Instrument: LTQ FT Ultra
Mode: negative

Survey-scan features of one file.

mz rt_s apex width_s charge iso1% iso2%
684.496 2090 1.4e3 24 - - -
735.466 2090 1.4e3 53 - - -
836.629 2095 2.8e3 553 - - -
678.553 2095 2.2e3 422 - - -
752.438 2095 1.8e3 16 - - -
978.625 2095 1.7e3 26 - - -
430.974 2095 1.5e3 18 - - -
448.668 2098 2.1e3 262 - - -
985.642 2098 1.5e3 16 - - -
903.609 2098 1.4e3 26 - - -
590.678 2101 2.1e3 169 - - -
422.836 2101 2.0e3 169 - - -
530.722 2109 2.3e3 409 - - -
510.664 2111 2.6e3 666 - - -
712.964 2111 1.6e3 13 - - -
814.259 2114 2.3e3 69 - - -
692.958 2114 1.9e3 19 - - -
572.617 2114 1.8e3 264 - - -
600.707 2114 1.4e3 66 - - -
754.525 2114 1.2e3 40 - - -
297.153 2117 2.0e3 26 - - -
472.763 2117 1.9e3 135 - - -
665.229 2124 1.3e3 32 - - -
686.537 2127 1.3e3 45 - - -
540.751 2130 1.9e3 169 - - -
978.625 2130 1.6e3 16 - - -
767.440 2130 1.3e3 40 - - -
480.795 2130 1.2e3 40 - - -
852.381 2143 1.4e3 24 - - -
795.612 2146 1.5e3 58 - - -
430.974 2146 1.5e3 37 - - -
910.634 2148 1.5e3 26 - - -
814.265 2151 2.3e3 13 - - -
600.706 2156 1.4e3 32 - - -
656.668 2159 1.3e3 16 - - -
630.576 2164 1.5e3 37 - - -
665.229 2164 1.3e3 19 - - -
825.588 2167 1.2e3 26 - - -
903.603 2169 2.3e3 58 - - -
844.947 2169 1.6e3 124 - - -
